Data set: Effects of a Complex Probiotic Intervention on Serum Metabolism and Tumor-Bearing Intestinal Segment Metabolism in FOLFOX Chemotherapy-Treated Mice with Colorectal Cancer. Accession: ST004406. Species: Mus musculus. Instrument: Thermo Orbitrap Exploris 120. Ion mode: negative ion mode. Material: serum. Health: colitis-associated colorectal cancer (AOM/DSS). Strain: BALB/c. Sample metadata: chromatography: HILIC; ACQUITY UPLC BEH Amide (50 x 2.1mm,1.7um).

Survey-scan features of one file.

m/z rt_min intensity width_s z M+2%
1039.567 0.91 1.3e5 4 - -
521.031 0.91 1.2e5 4 - -
390.954 0.91 1.1e5 5 - -
411.038 0.91 1.1e5 4 - -
154.025 0.92 1.8e6 7 1 -
637.071 0.92 1.7e6 5 1 -
982.621 0.92 1.6e6 6 1 30
518.002 0.92 1.3e6 6 1 8
502.028 0.92 9.4e5 5 1 -
669.019 0.92 8.3e5 4 1 -
617.270 0.92 6.3e5 20 1 -
533.976 0.92 5.3e5 6 1 -
978.588 0.92 5.3e5 5 1 -
285.963 0.92 4.5e5 6 - -
139.001 0.92 4.1e5 6 - -
1006.619 0.92 3.9e5 5 1 -
121.999 0.92 3.7e5 7 - -
980.603 0.92 3.0e5 7 1 -
873.065 0.92 2.9e5 4 - -
738.022 0.92 2.8e5 4 - -
335.077 0.92 2.7e5 11 - -
558.996 0.92 2.6e5 5 - -
240.017 0.92 2.1e5 11 - -
296.956 0.92 1.7e5 4 - -
611.304 0.92 1.6e5 3 - -
1002.589 0.92 1.5e5 6 1 -
1174.610 0.92 1.5e5 3 - -
238.064 0.92 1.5e5 11 - -
383.014 0.92 1.3e5 5 - -
517.256 0.92 1.3e5 5 - -
501.282 0.92 1.3e5 3 - -
974.016 0.92 1.3e5 3 - -
578.375 0.92 1.2e5 16 - -
1064.587 0.92 1.2e5 3 - -
490.983 0.92 1.1e5 4 - -
166.013 0.92 1.0e5 5 - -
146.024 0.92 9.0e4 11 - -
291.145 0.92 8.7e4 16 - -
543.022 0.94 6.6e5 5 - -
527.048 0.94 6.4e5 5 1 -
1009.702 0.94 3.2e5 7 1 -
424.086 0.94 3.1e5 7 - -
127.014 0.94 2.2e5 7 - -
889.039 0.94 2.0e5 3 - -
440.059 0.94 2.0e5 6 - -
753.996 0.94 1.9e5 5 - -
112.051 0.94 1.3e5 14 - -
171.051 0.94 1.2e5 6 - -
375.078 0.94 1.1e5 5 - -
128.035 0.94 9.0e4 19 - -
135.044 0.94 8.8e4 13 - -
155.061 0.94 8.6e4 11 - -
326.186 0.94 8.4e4 14 - -
297.982 0.95 6.9e5 7 - -
281.088 0.95 4.8e5 7 - -
382.959 0.95 1.6e5 11 - -
192.051 0.95 1.4e5 3 - -
164.056 0.95 1.4e5 3 - -
899.529 0.95 1.2e5 16 - -
199.169 0.95 1.1e5 18 - -
106.041 0.95 1.1e5 13 - -
392.005 0.95 1.1e5 8 - -
515.027 0.95 1.0e5 3 - -
344.984 0.95 1.0e5 8 - -
126.019 0.95 9.8e4 17 - -
187.041 0.95 8.4e4 7 - -
703.930 0.95 7.9e4 5 - -
194.045 0.96 3.5e5 17 - -
118.059 0.96 3.5e5 12 - -
618.953 0.96 2.2e5 7 - -
314.063 0.96 2.0e5 12 - -
355.019 0.96 1.3e5 7 - -
295.007 0.96 1.1e5 8 - -
389.031 0.96 1.1e5 5 - -
186.055 0.96 9.6e4 10 - -
279.033 0.97 6.4e5 9 - -
290.142 0.97 4.6e5 21 - -
186.987 0.97 2.6e5 9 - -
683.098 0.97 1.6e5 25 - -
128.046 0.97 1.6e5 6 - -
83.013 0.97 1.1e5 9 - -
116.050 0.97 1.1e5 13 - -
114.019 0.97 1.0e5 11 - -
398.933 0.97 9.3e4 3 - -
116.934 0.97 7.4e4 9 - -
149.027 0.98 4.1e5 13 - -
583.224 0.98 2.8e5 5 - -
339.198 0.98 1.7e5 27 - -
138.019 0.98 1.5e5 25 - -
860.533 0.98 1.4e5 20 - -
290.087 0.98 1.3e5 4 - -
297.242 0.98 1.1e5 11 - -
351.217 0.98 1.1e5 12 - -
95.025 0.98 9.7e4 15 - -
514.322 0.98 9.5e4 4 - -
330.037 0.98 8.9e4 9 - -
237.060 0.99 1.3e6 13 - -
202.071 0.99 5.8e5 6 - -
448.181 0.99 2.6e5 6 - -
237.123 0.99 2.0e5 14 - -
473.201 0.99 1.8e5 5 - -
187.960 0.99 1.2e5 7 - -
239.059 0.99 9.7e4 13 - -
186.087 0.99 9.2e4 12 - -
862.548 0.99 8.3e4 15 - -
802.570 0.99 7.2e4 11 - -
382.113 1.00 3.4e5 12 - -
147.066 1.00 2.2e5 14 - -
286.068 1.00 1.6e5 10 - -
354.118 1.00 1.4e5 8 - -
265.066 1.00 1.2e5 4 - -
337.075 1.00 1.1e5 4 - -
149.944 1.00 9.8e4 9 - -
76.970 1.00 9.7e4 13 - -
238.047 1.00 9.0e4 4 - -
143.107 1.00 7.5e4 7 - -
179.996 1.00 6.5e4 10 - -
137.986 1.01 7.4e5 23 - -
445.206 1.01 4.7e5 7 1 -
363.216 1.01 2.6e5 16 - -
125.024 1.01 2.0e5 11 - -
380.173 1.01 1.9e5 13 - -
109.040 1.01 1.9e5 16 - -
328.033 1.01 1.6e5 8 - -
207.086 1.01 9.8e4 3 - -
262.092 1.01 8.8e4 3 - -
821.607 1.01 8.3e4 7 - -
934.600 1.01 8.2e4 7 - -
349.200 1.01 6.7e4 6 - -
159.064 1.01 6.4e4 5 - -
241.038 1.01 6.3e4 5 - -
267.107 1.02 6.5e5 7 1 -
295.102 1.02 3.6e5 10 - -
205.159 1.02 3.1e5 25 - -
380.086 1.02 1.4e5 4 - -
167.061 1.02 1.3e5 11 - -
457.279 1.02 1.3e5 9 - -
593.270 1.02 1.2e5 15 - -
914.548 1.02 9.5e4 10 - -
187.050 1.02 8.8e4 7 - -
173.071 1.02 8.6e4 6 - -
257.238 1.02 8.1e4 9 - -
517.256 1.02 7.5e4 6 - -
265.146 1.02 7.3e4 7 - -
304.235 1.02 7.0e4 6 - -
99.008 1.04 7.3e5 7 - -
846.619 1.04 5.5e5 16 - -
313.237 1.04 2.6e5 10 - -
145.050 1.04 2.0e5 10 - -
270.064 1.04 1.9e5 5 - -
191.082 1.04 1.6e5 5 - -
898.583 1.04 1.6e5 7 - -
331.102 1.04 1.3e5 5 - -
747.514 1.04 1.0e5 12 - -
144.030 1.04 9.5e4 8 - -
226.047 1.04 9.4e4 7 - -
365.266 1.04 8.9e4 8 - -
198.113 1.04 7.9e4 4 - -
217.061 1.04 6.6e4 5 - -
228.159 1.04 6.2e4 6 - -
168.033 1.05 8.0e5 6 - -
242.069 1.05 6.0e5 5 - -
201.025 1.05 4.0e5 15 - -
377.207 1.05 1.7e5 15 - -
227.053 1.05 1.5e5 9 - -
199.058 1.05 1.3e5 9 - -
778.459 1.05 1.3e5 23 - -
308.116 1.05 1.2e5 8 - -
245.043 1.05 1.2e5 5 - -
892.607 1.05 1.2e5 11 - -
236.991 1.05 1.1e5 7 - -
153.016 1.05 1.0e5 7 - -
179.038 1.05 8.8e4 7 - -
331.190 1.05 8.2e4 7 - -
753.560 1.05 7.5e4 7 - -
259.042 1.05 7.5e4 5 - -
253.018 1.05 7.5e4 7 - -
174.992 1.05 7.3e4 10 - -
762.580 1.05 6.5e4 4 - -
287.185 1.05 6.5e4 5 - -
116.035 1.05 6.1e4 5 - -
137.035 1.06 5.5e5 5 - -
159.029 1.06 4.5e5 11 - -
235.972 1.06 4.4e5 14 - -
478.292 1.06 1.8e5 13 - -
162.939 1.06 1.8e5 11 - -
271.081 1.06 1.4e5 5 - -
223.019 1.06 1.3e5 9 - -
926.613 1.06 1.1e5 7 - -
361.234 1.06 9.5e4 7 - -
253.071 1.06 9.4e4 5 - -
461.310 1.06 9.1e4 8 - -
831.591 1.06 6.8e4 3 - -
195.050 1.06 6.8e4 3 - -
196.994 1.06 6.6e4 5 - -
201.112 1.06 6.1e4 7 - -
217.002 1.07 1.5e6 14 1 -
156.990 1.07 1.2e6 12 - -
193.050 1.07 1.7e5 7 - -
143.991 1.07 1.6e5 7 - -
